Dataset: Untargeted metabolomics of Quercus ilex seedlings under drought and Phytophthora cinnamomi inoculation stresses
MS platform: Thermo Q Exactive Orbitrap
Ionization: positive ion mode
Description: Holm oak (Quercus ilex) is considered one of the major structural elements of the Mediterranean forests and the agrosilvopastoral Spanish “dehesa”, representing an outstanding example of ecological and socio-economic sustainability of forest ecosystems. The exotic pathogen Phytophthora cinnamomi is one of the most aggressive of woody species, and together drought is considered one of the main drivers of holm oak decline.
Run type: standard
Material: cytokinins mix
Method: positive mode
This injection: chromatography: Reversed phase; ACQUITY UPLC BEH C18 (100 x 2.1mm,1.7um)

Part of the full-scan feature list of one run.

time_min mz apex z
8.48 195.1015 1.7e6 1
8.51 134.9962 1.1e7 -
8.52 245.1145 1.1e7 1
8.52 105.0333 3.6e6 -
8.52 167.0700 2.1e6 -
8.55 84.9595 1.2e7 -
8.59 125.9861 8.9e6 -
8.60 253.1406 5.6e6 1
8.60 231.1587 2.6e6 -
8.63 239.1614 1.3e7 1
8.64 84.9595 1.2e7 -
8.66 116.9857 7.2e7 -
8.71 140.0680 2.0e6 -
8.73 116.9857 7.8e7 -
8.73 84.9595 1.2e7 -
8.73 134.9963 1.1e7 -
8.78 214.2526 2.8e6 1
8.81 207.1352 1.6e6 -
8.85 84.9595 1.2e7 -
8.85 296.2193 1.8e6 -
8.86 200.2370 6.6e6 1
8.87 116.9857 7.8e7 -
8.90 230.2475 5.4e6 1
8.97 354.2844 7.7e6 1
8.97 359.2398 6.9e6 1
9.02 134.9962 1.2e7 -
9.12 116.9857 8.2e7 -
9.13 304.2995 4.5e6 1
9.13 235.1690 3.6e6 -
9.13 162.9914 2.8e6 -
9.14 338.2660 2.1e6 -
9.20 116.9857 8.4e7 -
9.22 281.1719 1.7e6 -
9.24 365.2768 1.7e6 -
9.24 343.2949 1.7e6 -
9.26 267.1563 3.3e6 -
9.29 221.1507 2.0e6 -
9.32 338.2659 2.1e6 -
9.36 249.1843 1.8e6 1
9.37 84.9595 1.4e7 -
9.40 289.1535 2.2e6 -
9.40 267.1715 1.5e6 -
9.47 335.1250 7.3e7 1
9.47 313.1430 2.7e7 1
9.47 351.0987 9.2e6 1
9.49 116.9857 8.9e7 -
9.49 281.1721 4.2e6 -
9.49 613.2763 3.6e6 1
9.49 121.0280 1.9e6 -
9.49 259.1899 1.8e6 -
9.51 301.1406 5.4e8 1
9.51 279.1588 2.4e8 1
9.51 149.0231 1.2e8 1
9.51 579.2920 5.3e7 1
9.51 205.0857 4.5e7 1
9.51 163.0387 3.4e7 1
9.51 181.0492 3.0e7 1
9.51 84.9595 1.5e7 1
9.51 317.1144 1.3e7 1
9.51 363.1108 8.5e6 1
9.51 338.2318 5.8e6 1
9.51 369.1278 3.5e6 1
9.51 324.2162 3.4e6 1
9.51 395.1372 3.2e6 -
9.51 347.1960 2.7e6 -
9.51 310.2348 2.5e6 -
9.51 410.1016 2.0e6 -
9.51 288.2531 2.0e6 -
9.51 379.0831 1.6e6 -
9.51 352.2476 1.6e6 -
9.52 310.2005 2.9e6 1
9.55 228.2682 3.0e6 -
9.56 258.2788 3.5e6 -
9.57 383.2034 3.0e6 1
9.59 318.2399 3.2e6 1
9.59 320.2555 1.9e6 -
9.60 200.2006 6.3e6 1
9.60 222.1825 5.5e6 -
9.61 293.2083 1.7e6 -
9.65 116.9857 9.7e7 -
9.68 318.2399 3.4e6 1
9.69 332.3306 4.9e6 1
9.69 235.1664 1.6e6 -
9.73 320.2555 2.4e6 1
9.73 315.1926 1.9e6 -
9.75 295.1877 6.0e7 1
9.75 273.2057 1.9e7 1
9.75 290.2322 4.0e6 -
9.75 311.1614 2.6e6 -
9.75 231.1587 1.8e6 -
9.75 268.0821 1.6e6 -
9.76 116.9857 1.0e8 -
9.76 84.9595 1.6e7 -
9.76 269.2083 2.9e6 -
9.77 224.0558 3.2e6 -
9.78 318.2399 2.0e6 -
9.80 309.2032 1.2e7 1
9.80 199.1690 2.6e6 -
9.80 304.2478 2.0e6 -
9.81 313.2344 1.9e6 -
9.82 315.1561 4.1e6 1
9.82 357.2605 1.5e6 -
9.82 326.3775 1.5e6 -
9.85 269.2082 2.4e6 -
9.88 84.9595 1.5e7 -
9.88 425.2138 4.8e6 1
9.92 353.2656 1.5e6 -
9.93 284.3307 2.6e6 1
9.98 591.2706 6.2e6 1
9.98 397.2917 4.8e6 1
10.01 249.1820 2.1e6 -
10.04 116.9857 1.1e8 -
10.04 84.9595 1.7e7 -
10.04 242.2837 1.8e6 -
10.04 355.3676 1.5e6 -
10.05 162.9913 2.8e6 -
10.06 402.3571 9.6e6 1
10.09 360.3620 3.9e7 1
10.12 321.2395 3.0e6 1
10.12 307.2602 1.6e6 1
10.14 162.9913 2.9e6 -
10.18 134.9962 1.4e7 -
10.18 283.2627 3.0e6 1
10.20 323.2551 4.6e6 1
10.20 739.3804 2.0e6 -
10.21 250.2137 4.0e6 -
10.21 228.2318 3.1e6 -
10.26 297.2396 2.9e6 1
10.28 84.9595 1.7e7 -
10.28 341.2657 6.9e6 1
10.29 134.9962 1.4e7 -
10.29 429.3178 8.3e6 1
10.29 385.2917 7.2e6 1
10.29 312.3619 4.6e6 1
10.29 380.3363 2.1e6 -
10.30 473.3440 4.9e6 1
10.30 468.3886 2.8e6 1
10.30 512.4149 2.6e6 1
10.30 517.3703 2.4e6 1
10.30 424.3625 2.2e6 -
10.30 556.4410 1.8e6 1
10.30 561.3966 1.6e6 1
10.32 276.2294 5.6e6 -
10.32 254.2474 3.0e6 -
10.36 134.9962 1.4e7 -
10.36 313.1769 4.4e6 -
10.36 333.2394 3.5e6 1
10.36 277.2134 1.7e6 -
10.37 325.2344 8.5e6 -
10.37 270.3151 4.0e6 -
10.37 367.2812 2.6e6 1
10.38 253.2133 5.6e6 -
10.39 116.9857 1.2e8 -
10.39 430.3882 4.8e6 1
10.39 374.3023 4.1e6 1
10.39 376.3179 3.4e6 1
10.41 388.3933 1.1e8 1
10.41 297.2396 1.8e7 1
10.41 337.2344 1.6e7 1
10.41 315.2525 3.6e6 1
10.41 335.2551 3.3e6 1
10.41 79.0752 2.4e6 -
10.42 341.2657 1.2e7 -
10.42 385.2917 8.9e6 -
10.42 429.3179 5.1e6 1
10.42 473.3440 2.6e6 -
10.42 336.3102 1.5e6 -
10.45 357.2030 3.8e6 -
10.45 309.2396 1.6e6 -
10.47 302.2450 6.5e6 -
10.47 305.2446 3.3e6 -
10.47 280.2631 2.4e6 -
10.49 84.9595 1.7e7 -
10.49 134.9962 1.4e7 -
10.49 90.9765 1.0e7 -
10.49 311.2552 7.6e6 1
10.50 399.3074 1.8e7 1
10.50 443.3335 1.7e7 1
10.50 355.2813 1.5e7 1
10.50 394.3520 4.7e6 1
10.50 482.4044 4.3e6 1
10.50 438.3782 3.9e6 1
10.50 351.2500 3.5e6 1
10.50 526.4305 3.3e6 1
10.50 339.2500 2.9e6 -
10.50 350.3259 2.2e6 1
10.50 570.4566 1.8e6 1
10.50 377.3254 1.6e6 -
10.51 487.3596 8.5e6 1
10.51 531.3858 4.1e6 1
10.51 575.4118 2.3e6 1
10.51 277.2134 2.2e6 -
10.54 337.2708 3.8e8 1
10.54 116.9857 1.3e8 -
10.54 297.2786 1.2e8 1
10.54 84.9595 1.9e7 -
10.54 353.2446 1.2e7 -
10.54 399.2410 1.0e7 1
10.54 315.2889 8.2e6 -
10.54 383.3260 6.8e6 1
10.54 265.2522 4.8e6 -
10.54 405.2581 4.3e6 -
10.54 332.3154 2.7e6 -
10.54 615.4222 2.5e6 1
10.54 346.3309 2.0e6 -
10.54 360.3467 1.5e6 -
10.54 325.2345 1.5e6 -
10.55 87.0803 3.4e7 -
10.58 339.2500 3.6e6 -
10.59 377.2656 1.6e6 -
10.62 125.9860 1.0e7 -
10.62 322.2711 1.9e6 -
10.63 87.0803 4.0e7 -
10.63 84.9595 1.9e7 1
10.65 278.2450 1.2e7 1
10.65 256.2630 8.2e6 1
10.68 325.2708 5.4e6 1
10.70 369.2969 9.5e6 1
10.70 413.3230 9.2e6 1
10.70 457.3491 6.8e6 1
10.70 501.3752 3.0e6 1
10.70 408.3676 2.3e6 -
10.70 364.3415 1.6e6 -
10.70 545.4014 1.5e6 1
10.72 304.2608 6.0e7 1
10.72 282.2788 2.6e7 1
10.72 356.2787 3.9e6 -
10.72 361.2343 2.3e6 -
10.72 249.1845 1.8e6 -
10.74 116.9857 1.3e8 -
10.74 84.9595 2.0e7 -
10.76 353.2657 3.0e7 1
10.76 125.9860 1.1e7 -
10.83 379.2812 8.4e6 1
10.83 325.2708 3.0e6 -
10.83 369.2969 2.7e6 -
10.87 367.2813 2.7e6 1
10.88 116.9857 1.4e8 -
10.88 84.9595 2.0e7 -
10.92 87.0803 5.3e7 -
10.92 134.9962 1.6e7 -
10.97 647.5687 2.0e7 1
10.97 481.3492 2.5e6 -
10.97 350.3024 2.4e6 -
10.97 625.5868 2.3e6 -
10.97 437.3230 2.1e6 -
10.97 466.5338 2.1e6 -
11.00 116.9857 1.4e8 -
11.00 306.2763 3.8e6 -
11.00 284.2944 2.2e6 -
11.03 367.2152 1.8e6 -
11.04 413.2658 7.2e7 1
11.04 391.2836 1.4e7 1
11.04 429.2394 4.6e6 -
11.05 393.2969 2.3e7 1
11.05 371.3149 2.7e6 -
11.08 90.9765 1.9e7 -
11.08 381.2968 6.6e6 -
11.10 494.5649 1.3e7 1
11.10 481.2833 2.4e6 -
11.13 116.9857 1.5e8 -
11.15 90.9764 1.9e7 -
11.17 679.5473 4.0e6 -
11.22 116.9857 1.6e8 -
11.23 522.5964 3.0e7 1
11.23 90.9765 2.1e7 -
11.26 125.9860 1.2e7 -
11.27 116.9857 1.6e8 -
11.27 84.9595 2.4e7 -
11.29 441.2968 2.6e7 1
11.29 419.3148 4.4e6 -
11.29 457.2706 2.4e6 1
11.30 87.0803 6.6e7 -
11.30 536.6120 1.7e6 1
11.31 360.3230 1.5e7 1
11.31 338.3411 5.3e6 -
11.35 84.9595 2.3e7 -
11.35 455.3123 2.5e6 1
11.36 550.6275 2.6e7 1
11.43 116.9857 1.6e8 -
11.43 125.9860 1.3e7 -
11.47 87.0803 6.5e7 -
11.49 116.9857 1.6e8 -
11.49 84.9595 2.4e7 -
11.52 603.5423 1.7e6 -
11.53 469.3280 9.1e6 1
11.53 447.3446 1.9e6 1
11.57 125.9860 1.3e7 -
11.60 441.3330 2.3e6 -
11.61 87.0803 6.6e7 -
11.63 116.9857 1.7e8 -
11.63 84.9595 2.9e7 -
11.66 125.9860 1.3e7 -
11.74 116.9857 1.8e8 -
11.78 134.9962 1.8e7 -
11.78 631.5738 7.4e6 1
11.88 87.0803 6.9e7 -
11.90 90.9765 2.6e7 -
11.90 134.9962 1.8e7 -
11.90 125.9860 1.3e7 -
11.92 87.0803 5.8e7 -
11.94 116.9857 1.8e8 -
11.94 84.9595 2.8e7 -
11.97 424.8960 2.3e6 -
11.99 125.9860 1.3e7 -
11.99 961.8024 3.3e6 1
12.02 569.3802 4.5e6 -
12.02 350.8921 1.6e6 -
12.03 497.3956 3.9e7 1
12.03 492.4402 4.3e6 -
12.03 149.0057 2.1e6 -
12.03 492.8834 1.6e6 -
12.03 116.9816 1.5e6 -
12.04 84.9595 2.8e7 -
12.04 513.3695 8.8e6 1
12.04 685.4345 8.5e6 1
12.04 722.5261 2.5e6 -
12.06 116.9857 1.9e8 -
12.06 87.0803 6.5e7 -
12.07 929.8238 3.0e6 1
12.11 125.9860 1.4e7 -
12.13 84.9595 2.9e7 -
12.20 108.0806 2.1e6 -
12.21 87.0803 6.5e7 -
12.21 125.9860 1.4e7 -
12.30 90.9765 2.8e7 -
12.30 134.9962 1.9e7 -
12.30 226.9511 1.5e7 1
12.31 356.9088 3.4e6 -
12.32 116.9816 1.5e6 -
12.35 125.9860 1.4e7 -
12.36 158.1537 2.0e6 -
12.38 116.9857 1.9e8 -
12.38 84.9595 3.0e7 -
12.39 288.9216 7.6e6 -
12.43 116.9857 1.9e8 -
12.43 87.0803 7.0e7 -
12.43 173.0781 5.9e6 -
12.44 134.9962 2.0e7 -
12.53 144.0324 2.0e6 -
12.54 116.9857 1.9e8 -
12.55 134.9962 2.0e7 -
12.55 102.1275 9.8e6 -
12.55 217.1042 1.7e6 -
12.57 125.9860 1.4e7 -
12.57 294.9382 4.7e6 -
12.58 87.0803 5.8e7 -
12.58 149.0070 1.9e6 -
12.58 143.0355 1.6e6 -
12.60 84.9595 3.0e7 -
12.63 300.9044 1.7e6 -
12.65 553.4584 7.1e7 1
12.65 569.4323 2.0e7 1
12.65 548.5029 1.4e7 1
12.65 562.5190 2.2e6 -
12.65 116.1068 2.0e6 -
12.65 560.5029 1.8e6 -
12.65 576.5344 1.6e6 -
12.67 74.0963 1.7e7 1
12.67 151.0448 5.5e6 -
12.68 88.1119 7.2e6 -
12.68 161.0292 4.4e6 -
12.69 220.9342 9.8e6 -
12.71 158.9638 2.2e7 -
12.71 166.0612 3.9e6 -
12.71 362.9257 2.5e6 -
12.71 215.0522 2.2e6 -
12.71 430.9130 1.7e6 -
12.71 294.8876 1.5e6 -
12.73 202.1127 1.5e7 1
12.73 281.0477 2.1e6 -
12.74 87.0803 6.2e7 -
12.74 134.9962 2.0e7 -
12.74 163.0127 2.5e6 -
12.76 135.0321 2.5e7 1
12.76 202.1798 3.7e6 1
12.76 168.9955 2.0e6 -
12.77 165.0605 3.2e7 -
12.77 142.0347 1.2e7 -
12.77 184.9730 6.2e6 -
12.77 167.0581 4.9e6 -
12.77 151.0813 2.3e6 -
12.77 551.4427 1.6e6 -
12.78 90.9765 2.8e7 -
12.78 232.9171 2.2e6 -
12.79 84.9595 3.2e7 1
12.79 133.0023 2.9e6 -
12.79 141.0883 1.5e6 -
12.80 129.0300 1.8e6 -
12.82 122.0962 3.6e6 -
12.84 133.0344 1.4e8 1
12.84 119.0187 3.5e6 -
12.86 272.9058 2.4e6 -
12.86 282.9047 2.1e6 -
12.87 174.0608 1.9e6 -
12.87 171.0988 1.7e6 -
12.88 201.1095 1.7e8 -
12.88 142.9478 1.7e7 -
12.88 164.9297 1.1e7 -
12.88 105.0395 5.1e6 -
